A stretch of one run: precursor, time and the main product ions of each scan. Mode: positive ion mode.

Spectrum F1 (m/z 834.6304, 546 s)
big peaks (above 30% of base peak): 184.0744 | mid-size peaks (5-30%): 185.0776, 361.2731 | small peaks (below 5%): 474.3634, 653.5521, 695.6366, 696.6357, 830.7002, 831.6969, 832.5833

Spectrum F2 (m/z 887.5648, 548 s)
big peaks (above 30% of base peak): 184.0766, 627.5338, 629.5453 | mid-size peaks (5-30%): 185.0778, 203.1854, 283.0206, 341.2993, 342.3126, 628.5378, 884.7245

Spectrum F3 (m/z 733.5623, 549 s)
big peaks (above 30% of base peak): 184.0742, 339.2886 | mid-size peaks (5-30%): 185.0754, 340.2912, 392.2889, 589.5520, 591.5688 | small peaks (below 5%): 313.2714, 341.3015, 590.5613

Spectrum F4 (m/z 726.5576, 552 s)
big peaks (above 30% of base peak): 337.2724, 339.2890, 542.4880, 543.4949, 666.4789 | mid-size peaks (5-30%): 146.9837, 184.0727, 392.2920, 667.4879, 726.5581

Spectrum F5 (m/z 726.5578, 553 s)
big peaks (above 30% of base peak): 337.2738, 339.2888, 542.4906, 543.4938, 666.4802 | mid-size peaks (5-30%): 146.9834, 184.0734, 307.2968, 392.2934, 667.4861

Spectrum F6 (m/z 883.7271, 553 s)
big peaks (above 30% of base peak): 184.0741 | mid-size peaks (5-30%): 185.0756, 627.5294, 880.7087, 883.7311 | small peaks (below 5%): 203.1820, 283.0233, 604.5342, 879.6948, 881.7131

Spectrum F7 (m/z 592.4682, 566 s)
big peaks (above 30% of base peak): 104.1100, 184.0738, 592.4653 | mid-size peaks (5-30%): 86.1037, 124.1229, 125.0022, 185.0776, 240.1039, 241.1132, 590.4500

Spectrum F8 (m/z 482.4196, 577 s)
big peaks (above 30% of base peak): 324.2742, 482.4187 | mid-size peaks (5-30%): 85.0359, 85.0642, 95.0908, 144.1073, 190.0916, 218.0891, 321.3163, 339.2830

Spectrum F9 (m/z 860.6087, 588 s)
big peaks (above 30% of base peak): 184.0743, 262.2530, 518.4922 | mid-size peaks (5-30%): 263.2549, 280.2627, 500.4809, 501.4832, 519.4933, 842.6007, 857.7197

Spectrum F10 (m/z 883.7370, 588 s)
big peaks (above 30% of base peak): 184.0740 | mid-size peaks (5-30%): 185.0750, 880.6974, 883.7318 | small peaks (below 5%): 186.0773, 341.3014, 603.5323, 879.7068, 881.7109, 881.7477

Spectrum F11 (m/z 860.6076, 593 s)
big peaks (above 30% of base peak): 184.0749 | mid-size peaks (5-30%): 185.0782, 186.0796, 262.2561, 264.2669, 518.4913, 519.4910 | small peaks (below 5%): 500.4863, 857.7266, 858.7176

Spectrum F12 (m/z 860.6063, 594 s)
big peaks (above 30% of base peak): 184.0752 | mid-size peaks (5-30%): 185.0792, 262.2674, 264.2686, 518.5021, 857.7153 | small peaks (below 5%): 262.2558, 799.5205, 858.5930, 858.7307

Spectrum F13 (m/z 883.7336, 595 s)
big peaks (above 30% of base peak): 184.0749 | mid-size peaks (5-30%): 185.0777, 879.6913, 880.7098, 883.7332 | small peaks (below 5%): 605.5452, 627.5503, 701.5734, 816.5882, 878.7010

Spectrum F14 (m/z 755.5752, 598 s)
big peaks (above 30% of base peak): 184.0734, 339.2894, 361.2751, 362.2730, 363.2847, 613.5499 | mid-size peaks (5-30%): 337.2733, 392.2899, 614.5530, 615.5628

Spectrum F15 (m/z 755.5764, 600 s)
big peaks (above 30% of base peak): 184.0735, 361.2735, 613.5515 | mid-size peaks (5-30%): 337.2724, 339.2893, 362.2778, 363.2862, 392.2899, 614.5615, 615.5621

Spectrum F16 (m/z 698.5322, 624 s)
big peaks (above 30% of base peak): 184.0742, 339.2896 | mid-size peaks (5-30%): 93.0719, 146.9834, 265.2567, 279.2670, 364.2608, 514.4556, 638.4492, 639.4562

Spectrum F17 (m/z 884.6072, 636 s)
big peaks (above 30% of base peak): 184.0733, 884.6105 | mid-size peaks (5-30%): 185.0759, 882.7374 | small peaks (below 5%): 184.0347, 223.9774, 237.1823, 374.2987, 535.3013, 769.5833

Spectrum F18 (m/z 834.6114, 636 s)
big peaks (above 30% of base peak): 184.0742 | mid-size peaks (5-30%): 185.0834, 186.0765, 361.2721, 362.2745, 474.3856, 649.5144, 831.7031 | small peaks (below 5%): 653.5565, 777.6053

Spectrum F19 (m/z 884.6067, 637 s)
big peaks (above 30% of base peak): 184.0739, 884.6052 | small peaks (below 5%): 185.0725, 188.0820, 211.0877, 299.0316, 520.5156, 821.6227, 881.7330, 882.7255

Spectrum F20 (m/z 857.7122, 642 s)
big peaks (above 30% of base peak): 184.0736 | mid-size peaks (5-30%): 185.0767, 264.2699, 502.5010, 520.5066 | small peaks (below 5%): 252.2655, 282.2792, 854.7072, 855.5767, 855.7198

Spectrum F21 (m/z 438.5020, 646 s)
big peaks (above 30% of base peak): 438.5015 | mid-size peaks (5-30%): 137.0539, 184.0740, 189.0042, 210.0900, 235.0996, 256.3041, 257.3009, 270.3157, 390.3639

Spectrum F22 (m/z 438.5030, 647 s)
big peaks (above 30% of base peak): 438.5002 | mid-size peaks (5-30%): 122.0439, 179.1177, 195.0970, 270.3137 | small peaks (below 5%): 228.2638, 254.2883, 256.3013, 333.1950, 376.3626

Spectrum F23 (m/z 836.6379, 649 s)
big peaks (above 30% of base peak): 184.0750, 361.2768 | mid-size peaks (5-30%): 185.0748, 203.1815, 216.1405, 475.3600, 650.5244, 776.6154, 834.5745, 836.6453

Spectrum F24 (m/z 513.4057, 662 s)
big peaks (above 30% of base peak): 296.3315, 354.3170, 513.4114 | mid-size peaks (5-30%): 172.0816, 256.2599, 297.3321, 337.2892, 355.3181, 364.3949, 408.3818

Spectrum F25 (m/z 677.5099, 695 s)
big peaks (above 30% of base peak): 184.0760, 677.5056 | mid-size peaks (5-30%): 109.1046, 181.0735, 185.0753, 279.2722, 508.2070, 537.4927, 551.3360, 675.5156

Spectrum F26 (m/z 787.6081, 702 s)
big peaks (above 30% of base peak): 184.0751 | mid-size peaks (5-30%): 185.0844, 186.0818, 364.2888, 601.5198, 787.6045 | small peaks (below 5%): 606.5513, 784.5933

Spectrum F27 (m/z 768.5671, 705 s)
big peaks (above 30% of base peak): 184.0739 | mid-size peaks (5-30%): 164.0160, 185.0788, 605.5443, 625.5198, 627.5313, 707.4999, 708.4959, 709.5300, 723.4969

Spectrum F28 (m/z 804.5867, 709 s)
big peaks (above 30% of base peak): 146.9827, 184.0738, 361.2780, 747.4844 | mid-size peaks (5-30%): 362.2849, 446.3439, 603.5460, 623.5011, 625.5084, 749.5280

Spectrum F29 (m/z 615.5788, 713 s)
big peaks (above 30% of base peak): 615.5765 | mid-size peaks (5-30%): 97.1035, 135.1240, 181.0863, 250.2007, 255.2407, 275.0351, 283.2619, 293.1746, 427.2745

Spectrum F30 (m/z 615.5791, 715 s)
big peaks (above 30% of base peak): 615.5711 | mid-size peaks (5-30%): 93.0325, 118.0884, 123.0809, 158.9767, 185.0868, 244.9838, 315.1518, 315.1758, 349.2012

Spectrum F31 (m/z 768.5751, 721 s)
big peaks (above 30% of base peak): 184.0732 | mid-size peaks (5-30%): 164.0079, 185.0789, 709.5157, 766.5721, 768.5771 | small peaks (below 5%): 146.9788, 605.5535, 707.5029, 729.4844

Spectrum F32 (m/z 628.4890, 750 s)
big peaks (above 30% of base peak): 560.4976, 561.5026 | mid-size peaks (5-30%): 101.0858, 123.0413, 183.0723, 195.1288, 383.1676, 443.2251, 560.5728, 560.6509

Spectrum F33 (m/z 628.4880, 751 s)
big peaks (above 30% of base peak): 560.5029, 561.5043 | mid-size peaks (5-30%): 153.0737, 153.1319, 165.0517, 225.0495, 280.2607, 281.0975, 311.1230, 375.1965

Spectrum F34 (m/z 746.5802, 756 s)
big peaks (above 30% of base peak): 184.0741 | mid-size peaks (5-30%): 267.2624, 605.5479, 606.5504 | small peaks (below 5%): 185.0782, 265.2572, 361.2780, 607.5590, 703.4648, 707.4993

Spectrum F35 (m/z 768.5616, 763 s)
big peaks (above 30% of base peak): 184.0742 | mid-size peaks (5-30%): 120.9748, 164.0096, 185.0743, 563.5446, 627.5278, 628.5391, 707.4905, 709.5060, 766.5745

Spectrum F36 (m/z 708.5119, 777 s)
big peaks (above 30% of base peak): 184.0758, 495.2643, 551.3267, 552.3314, 607.3909, 608.3973, 663.4550, 664.4578 | mid-size peaks (5-30%): 496.2708, 552.3695

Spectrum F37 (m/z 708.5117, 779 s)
big peaks (above 30% of base peak): 495.2643, 551.3289, 607.3884, 608.3936, 663.4517 | mid-size peaks (5-30%): 184.0751, 496.2709, 552.3294, 664.4610, 665.4591

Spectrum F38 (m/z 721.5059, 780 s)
big peaks (above 30% of base peak): 184.0766 | mid-size peaks (5-30%): 120.9731, 164.0082, 185.0772, 495.2660, 551.3281, 607.3834, 608.3917, 681.4949, 685.4318

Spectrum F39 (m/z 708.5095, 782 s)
big peaks (above 30% of base peak): 495.2630, 551.3273, 607.3889, 608.3915, 663.4528, 664.4557 | mid-size peaks (5-30%): 184.0749, 496.2663, 552.3288, 665.4614

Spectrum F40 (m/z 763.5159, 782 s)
big peaks (above 30% of base peak): 184.0743 | mid-size peaks (5-30%): 101.0732, 185.0763, 760.5832, 761.5842 | small peaks (below 5%): 102.0780, 186.0784, 663.4813

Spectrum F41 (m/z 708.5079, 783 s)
big peaks (above 30% of base peak): 495.2630, 551.3246, 607.3884, 608.3909, 663.4496, 664.4542 | mid-size peaks (5-30%): 496.2679, 552.3307, 609.3939, 665.4623

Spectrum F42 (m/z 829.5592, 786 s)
big peaks (above 30% of base peak): 184.0735 | mid-size peaks (5-30%): 164.0120, 645.4800, 646.4988, 769.4688, 770.4844, 785.5446, 786.5486, 827.5815, 829.5544

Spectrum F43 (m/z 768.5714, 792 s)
big peaks (above 30% of base peak): 184.0742 | mid-size peaks (5-30%): 164.0089, 605.5401, 627.5311, 707.4989, 709.5123, 766.5605, 768.5750 | small peaks (below 5%): 710.5237, 711.5276

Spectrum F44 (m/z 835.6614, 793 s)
big peaks (above 30% of base peak): 184.0731, 208.0011, 361.2745, 652.6068, 653.5909, 747.4868, 776.5894, 833.6274, 835.6597 | mid-size peaks (5-30%): 653.5459

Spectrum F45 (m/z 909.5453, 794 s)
big peaks (above 30% of base peak): 184.0737, 283.0192, 909.5449 | mid-size peaks (5-30%): 284.0223, 628.5367, 629.5446, 649.5214, 650.5233, 651.5406, 907.5274

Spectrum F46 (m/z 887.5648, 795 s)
big peaks (above 30% of base peak): 184.0734, 283.0186, 341.3047, 627.5295, 628.5391, 629.5533 | mid-size peaks (5-30%): 603.5280, 605.5420, 630.5523, 885.5418

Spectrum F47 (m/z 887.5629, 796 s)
big peaks (above 30% of base peak): 184.0753, 283.0180, 627.5308, 629.5453 | mid-size peaks (5-30%): 341.3061, 628.5389, 630.5576, 883.7315, 885.5507, 887.5602

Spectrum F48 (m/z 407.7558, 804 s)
big peaks (above 30% of base peak): 184.0739, 237.0600, 256.0013, 335.1660, 336.1783, 339.2163, 355.1910 | mid-size peaks (5-30%): 143.0398, 331.2155, 340.2208

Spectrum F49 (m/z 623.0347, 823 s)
big peaks (above 30% of base peak): 351.9583, 393.9671, 477.9857, 540.0062 | mid-size peaks (5-30%): 249.9383, 316.8908, 435.9685, 443.4939, 455.9886, 558.0079

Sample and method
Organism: Homo sapiens
Mass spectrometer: maXis
Preparation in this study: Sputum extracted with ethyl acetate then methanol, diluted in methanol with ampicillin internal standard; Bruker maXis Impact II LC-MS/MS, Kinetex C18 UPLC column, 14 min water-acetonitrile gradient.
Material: sputum
Clinical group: cystic fibrosis
Method: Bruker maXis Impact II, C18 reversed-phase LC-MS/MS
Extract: ethyl acetate and methanol
Data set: Longitudinal CF Sputum Samples
Repository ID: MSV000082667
